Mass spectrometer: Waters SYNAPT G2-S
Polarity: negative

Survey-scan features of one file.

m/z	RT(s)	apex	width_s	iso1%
133.051	55	1.6e3	4	-
239.022	55	9.4e2	5	-
251.003	55	8.5e2	4	-
373.036	55	7.4e2	9	-
172.061	55	6.6e2	7	-
442.045	55	4.6e2	4	-
210.044	57	3.5e3	8	-
347.024	57	2.6e3	6	-
369.005	57	2.1e3	7	-
108.045	57	1.9e3	7	-
384.979	57	1.7e3	6	-
365.035	57	1.3e3	4	-
252.018	57	1.2e3	9	-
203.973	57	8.9e2	10	-
141.965	57	5.1e2	11	-
497.097	57	4.0e2	10	-
322.893	58	3.8e3	9	10
405.026	58	3.3e3	5	-
306.919	58	3.0e3	9	10
387.015	58	2.9e3	5	16
284.937	58	1.6e3	7	-
402.989	58	1.6e3	5	-
420.999	58	1.4e3	5	-
130.998	58	1.2e3	7	-
343.027	58	1.2e3	5	-
325.016	58	8.5e2	6	-
123.009	58	4.6e2	9	-
424.971	58	4.5e2	5	-
477.121	59	4.2e3	4	26
467.088	59	3.1e3	7	-
338.047	59	2.8e3	4	-
281.027	59	2.7e3	6	-
219.992	59	2.5e3	3	-
216.098	59	2.0e3	4	-
168.981	59	1.4e3	8	-
303.082	59	9.7e2	12	-
486.046	59	6.2e2	4	-
350.106	59	5.8e2	8	-
418.108	60	4.8e3	3	-
419.116	60	4.2e3	5	19
245.012	60	2.8e3	3	-
331.066	60	2.2e3	3	-
368.056	60	1.9e3	5	-
173.093	60	1.8e3	5	-
477.084	60	1.5e3	6	22
145.014	60	1.3e3	5	-
135.030	60	7.9e2	7	-
266.033	60	5.9e2	14	-
214.018	60	4.1e2	5	-
150.970	60	3.5e2	5	-
195.033	61	4.4e3	4	-
150.042	61	4.1e3	3	-
170.046	61	3.9e3	4	-
144.067	61	3.2e3	5	-
689.081	61	2.6e3	3	-
141.019	61	2.4e3	9	-
219.008	61	2.2e3	5	-
102.056	61	1.3e3	4	-
225.051	61	1.1e3	4	-
131.035	61	1.1e3	9	-
223.028	61	7.5e2	4	-
417.034	61	7.1e2	9	-
400.007	61	6.7e2	4	-
146.046	61	5.0e2	4	-
133.015	61	4.8e2	6	-
109.029	61	4.4e2	11	-
274.985	61	4.3e2	5	-
182.046	61	3.8e2	15	-
315.071	62	3.7e3	3	-
470.092	62	3.1e3	6	23
243.062	62	3.1e3	4	-
151.040	62	2.8e3	4	-
173.082	62	2.7e3	3	-
187.072	62	2.6e3	6	-
472.146	62	2.5e3	4	-
622.169	62	2.1e3	4	-
324.074	62	1.9e3	5	-
321.082	62	1.5e3	7	-
177.040	62	1.3e3	5	-
481.066	62	1.2e3	3	-
284.089	62	8.5e2	3	-
181.012	62	8.2e2	12	-
292.086	62	5.9e2	14	-
245.077	62	5.6e2	3	-
100.077	62	5.3e2	17	-
196.985	62	4.0e2	10	-
571.121	62	3.8e2	5	-
314.016	62	3.3e2	8	-
113.024	63	4.9e3	9	7
142.051	63	4.1e3	4	-
236.971	63	3.2e3	3	-
189.040	63	2.6e3	5	-
100.040	63	2.6e3	4	-
186.041	63	1.5e3	4	-
254.067	63	1.4e3	3	-
124.007	63	1.4e3	9	-
133.051	63	1.1e3	6	-
202.072	63	9.0e2	5	-
404.028	63	5.5e2	4	-
167.021	63	4.0e2	13	-
679.137	63	3.7e2	7	-
216.087	63	3.3e2	4	-
381.047	64	3.9e3	4	-
254.033	64	3.6e3	3	-
231.099	64	2.2e3	4	-
551.157	64	2.0e3	3	-
342.118	64	1.7e3	4	-
382.134	64	1.4e3	4	-
364.125	64	1.2e3	3	-
279.071	64	1.1e3	7	-
286.005	64	1.1e3	8	-
224.060	64	8.2e2	5	-
323.017	64	7.6e2	4	-
221.066	64	5.6e2	10	-
297.021	64	4.0e2	11	-
559.037	64	3.3e2	20	-
180.067	65	3.1e3	6	-
160.061	65	2.6e3	3	-
201.088	65	2.6e3	5	-
158.018	65	2.3e3	9	-
329.050	65	2.0e3	7	-
253.039	65	1.8e3	6	-
271.009	65	1.1e3	6	-
295.061	65	5.9e2	8	-
163.040	65	4.3e2	14	-
291.066	65	3.8e2	11	-
261.006	65	3.3e2	9	-
663.125	65	3.2e2	8	-
297.978	66	4.7e3	4	-
354.082	66	4.6e3	5	-
282.004	66	4.6e3	7	-
234.991	66	3.5e3	5	-
230.067	66	1.8e3	6	-
310.095	66	1.7e3	4	-
155.035	66	1.7e3	6	-
396.052	66	1.4e3	4	-
236.059	66	1.4e3	4	-
193.035	66	1.4e3	5	-
424.046	66	1.4e3	5	-
493.118	66	1.2e3	6	-
333.044	66	1.1e3	7	-
172.061	66	1.0e3	8	-
181.017	66	9.5e2	5	-
232.028	66	8.4e2	5	-
103.040	66	7.3e2	11	-
327.128	66	5.6e2	8	-
217.976	68	3.8e3	5	-
217.035	68	3.0e3	5	-
295.102	68	2.8e3	6	-
173.986	68	2.6e3	7	-
251.114	68	2.6e3	4	-
257.078	68	2.3e3	6	-
199.024	68	1.5e3	6	-
203.103	68	1.4e3	6	-
128.072	68	1.4e3	5	-
190.965	68	1.4e3	8	-
305.053	68	1.3e3	6	-
203.997	68	1.3e3	5	-
273.951	68	1.1e3	6	-
257.027	68	9.0e2	5	-
191.055	68	8.6e2	11	-
138.020	68	6.8e2	12	-
389.071	68	6.2e2	4	-
282.063	68	5.7e2	10	-
127.040	68	5.1e2	6	-
181.061	68	3.9e2	11	-
280.049	68	3.7e2	9	-
272.040	69	2.2e3	5	-
368.058	69	2.0e3	3	-
287.135	69	1.9e3	3	-
188.002	69	1.9e3	5	-
457.153	69	1.8e3	3	-
286.103	69	1.2e3	6	-
232.082	69	1.0e3	5	-
533.151	69	8.6e2	5	-
183.028	69	7.9e2	8	-
608.181	69	7.6e2	4	-
206.048	69	7.5e2	8	-
262.038	69	7.0e2	9	-
156.066	69	6.7e2	10	-
294.064	69	5.7e2	10	-
144.038	69	5.5e2	9	-
218.049	69	5.1e2	18	-
340.065	69	4.3e2	7	-
262.000	69	3.2e2	10	-
163.025	69	3.0e2	7	-
135.056	70	5.1e3	3	-
634.065	70	4.5e3	3	-
130.051	70	2.6e3	4	-
357.084	70	2.5e3	6	-
300.072	70	1.8e3	6	-
204.088	70	1.5e3	4	-
165.056	70	1.3e3	7	-
160.025	70	9.4e2	4	-
280.085	70	8.3e2	6	-
203.002	70	5.6e2	6	-
323.094	70	4.5e2	10	-
549.104	70	3.3e2	14	-
288.107	70	3.1e2	7	-
206.996	71	5.3e3	3	-
